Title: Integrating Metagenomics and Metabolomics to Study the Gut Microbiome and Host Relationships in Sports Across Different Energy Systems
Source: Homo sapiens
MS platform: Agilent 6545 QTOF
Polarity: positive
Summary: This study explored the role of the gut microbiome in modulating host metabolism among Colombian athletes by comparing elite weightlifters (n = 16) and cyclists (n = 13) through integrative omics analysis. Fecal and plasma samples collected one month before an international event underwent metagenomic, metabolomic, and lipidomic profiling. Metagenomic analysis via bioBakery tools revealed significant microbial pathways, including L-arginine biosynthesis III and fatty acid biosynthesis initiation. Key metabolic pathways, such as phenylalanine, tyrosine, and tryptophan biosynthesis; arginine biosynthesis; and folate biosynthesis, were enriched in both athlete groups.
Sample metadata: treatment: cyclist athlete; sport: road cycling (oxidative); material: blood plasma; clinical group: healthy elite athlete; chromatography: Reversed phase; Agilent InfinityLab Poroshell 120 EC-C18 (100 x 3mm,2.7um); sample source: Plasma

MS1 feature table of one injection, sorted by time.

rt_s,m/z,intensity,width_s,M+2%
566,1087.750,2.0e3,9,-
566,1015.475,1.9e3,7,-
566,1026.469,1.9e3,5,-
566,1090.684,1.8e3,10,-
566,277.253,1.6e3,21,-
566,1082.561,1.5e3,6,-
566,1019.053,1.3e3,8,-
566,1090.815,1.1e3,21,-
567,1079.188,7.5e3,11,-
567,1079.436,7.2e3,7,-
567,1023.359,6.8e3,9,-
567,1023.240,6.2e3,7,-
567,1015.768,5.6e3,8,-
567,1079.000,5.0e3,9,-
567,1079.560,4.3e3,11,-
567,1015.884,4.3e3,9,-
567,966.389,3.3e3,10,-
567,1015.590,3.0e3,10,-
567,1023.643,2.8e3,9,-
567,1016.118,2.6e3,9,-
567,1071.303,2.5e3,4,-
567,959.443,2.5e3,7,-
567,1079.683,2.3e3,11,-
567,1086.817,2.2e3,10,-
567,1016.188,2.1e3,10,-
567,1090.626,2.0e3,8,-
567,966.333,1.9e3,6,-
567,1008.236,1.9e3,7,-
567,1082.622,1.7e3,7,-
567,959.659,1.7e3,5,-
567,1023.011,1.7e3,9,-
567,1090.673,1.7e3,6,-
567,1090.500,1.4e3,13,-
567,1082.747,1.3e3,7,-
567,1090.594,1.3e3,8,-
567,1079.818,1.2e3,6,-
567,520.340,1.2e3,14,-
567,1015.407,1.2e3,5,-
568,1015.649,4.7e3,11,-
568,1015.706,4.3e3,10,-
568,1023.529,4.3e3,8,-
568,1023.181,4.3e3,9,-
568,1079.624,3.9e3,8,-
568,1016.060,3.4e3,12,-
568,1078.939,3.1e3,10,-
568,1071.175,2.8e3,4,-
568,959.498,2.3e3,13,-
568,1023.775,2.2e3,9,-
568,1082.687,1.9e3,6,-
568,1079.753,1.8e3,7,-
568,1090.551,1.8e3,5,-
568,1079.699,1.7e3,11,-
568,959.276,1.7e3,9,-
568,959.217,1.7e3,6,-
568,1016.170,1.7e3,14,-
568,1071.374,1.6e3,17,-
568,1082.307,1.4e3,8,-
569,1015.824,4.5e3,9,-
569,1078.880,2.1e3,6,-
569,1090.742,1.8e3,12,-
569,1008.300,1.8e3,5,-
569,1072.740,1.6e3,14,-
569,288.155,1.5e3,11,-
569,433.332,1.3e3,9,-
569,1072.670,1.2e3,9,-
569,1086.057,1.1e3,10,-
569,1071.627,1.1e3,7,-
570,1071.184,2.2e3,9,-
570,1071.497,1.8e3,6,-
570,1071.359,1.5e3,7,-
570,1026.527,1.2e3,8,-
571,1071.124,3.2e3,7,-
571,214.253,2.5e3,5,-
571,87.924,2.3e3,11,-
571,1071.061,2.3e3,13,-
572,121.029,1.4e3,9,-
573,1087.507,2.1e3,15,-
573,1086.746,1.2e3,12,-
574,316.285,4.2e3,5,-
574,534.319,1.2e3,4,-
575,89.940,2.5e3,14,-
575,1071.433,1.7e3,18,-
575,1023.707,1.4e3,9,-
575,121.101,1.4e3,10,-
577,358.296,3.7e3,5,-
577,272.259,2.2e3,6,-
577,1071.052,1.3e3,10,-
578,183.082,1.2e3,5,-
579,105.034,4.3e3,5,-
579,270.280,2.4e3,5,-
579,72.946,1.9e3,25,-
579,295.227,1.4e3,10,-
579,1071.299,1.3e3,15,-
580,368.279,1.4e3,4,-
580,1078.889,1.2e3,14,-
580,102.013,1.1e3,9,-
581,583.254,4.1e3,7,-
581,582.247,3.1e3,8,-
583,123.116,1.1e3,7,-
584,228.269,3.3e3,7,-
584,299.306,1.2e3,4,-
585,71.930,4.5e3,141,-
585,1023.411,1.2e3,11,-
586,1023.070,1.4e3,7,-
587,623.343,6.5e3,3,-
587,394.295,4.4e3,4,-
590,516.308,3.1e3,5,-
590,235.133,2.3e3,5,-
590,1087.325,1.4e3,14,-
591,329.317,3.3e3,4,-
595,1087.311,2.6e3,7,-
595,492.308,1.5e3,9,-
595,1087.380,1.2e3,18,-
596,393.310,1.7e3,4,-
597,851.398,6.2e3,3,-
597,184.074,5.7e3,4,-
597,295.118,5.4e3,5,-
597,105.070,5.4e3,5,-
597,103.054,5.4e3,5,-
597,129.055,5.4e3,5,-
597,460.270,5.2e3,4,-
597,147.066,5.1e3,5,-
597,77.039,4.3e3,5,-
597,194.118,4.0e3,88,-
597,117.070,4.0e3,5,-
597,263.128,4.0e3,5,-
597,397.202,3.9e3,4,-
597,111.044,3.9e3,5,-
597,69.034,2.5e3,4,-
597,120.110,2.0e3,4,-
597,115.054,1.8e3,5,-
597,1087.188,1.7e3,7,-
597,127.039,1.6e3,4,-
597,99.044,1.4e3,4,-
598,104.062,6.4e3,5,-
598,133.065,4.5e3,5,-
598,91.054,4.5e3,5,-
598,446.254,2.4e3,5,-
598,214.253,1.5e3,5,-
598,1023.295,1.5e3,27,-
598,302.306,1.4e3,4,-
598,217.123,1.1e3,4,-
599,195.065,2.1e3,5,-
599,159.117,1.2e3,5,-
600,149.060,4.3e3,7,-
600,273.110,2.5e3,4,-
600,72.946,1.5e3,80,-
600,149.133,1.4e3,7,-
600,122.054,1.4e3,21,-
601,222.112,1.4e3,13,-
602,121.029,4.4e3,5,-
602,438.297,1.3e3,6,-
603,106.086,7.3e3,5,-
603,167.070,5.3e3,4,-
603,243.138,1.7e3,7,-
603,128.951,1.6e3,68,-
603,201.128,1.5e3,5,-
603,227.201,1.5e3,5,-
603,139.039,1.4e3,4,-
603,95.049,1.4e3,6,-
603,112.100,1.4e3,18,-
604,310.236,2.9e3,6,-
604,187.112,1.2e3,8,-
604,102.948,1.2e3,6,-
604,106.942,1.2e3,38,-
604,1079.432,1.2e3,17,-
605,344.281,4.7e3,4,-
606,362.246,3.0e3,5,-
606,282.280,1.4e3,4,-
609,461.290,1.2e3,4,-
609,158.191,1.1e3,5,-
610,370.295,3.7e3,4,-
611,518.325,6.0e3,5,-
611,109.101,1.4e3,16,-
611,583.256,1.2e3,5,-
612,584.263,5.3e3,4,-
612,235.206,2.4e3,25,-
612,300.326,1.3e3,6,-
613,104.107,7.4e3,4,-
613,415.212,5.5e3,4,-
613,119.086,5.5e3,4,-
613,437.194,4.5e3,4,-
613,567.227,3.1e3,3,-
613,101.060,3.1e3,4,-
613,510.277,2.3e3,5,-
613,450.298,2.1e3,3,-
613,506.262,2.1e3,3,-
613,557.197,2.1e3,4,-
613,111.044,1.9e3,4,-
613,758.618,1.3e3,5,-
613,195.121,1.1e3,34,-
614,429.300,3.5e3,4,-
615,106.086,6.6e3,5,-
615,360.346,1.7e3,4,-
615,1087.253,1.4e3,23,-
615,544.339,1.4e3,14,-
615,360.327,1.2e3,4,-
616,272.296,6.8e3,3,-
617,520.337,1.4e3,13,-
618,553.279,1.9e3,5,-
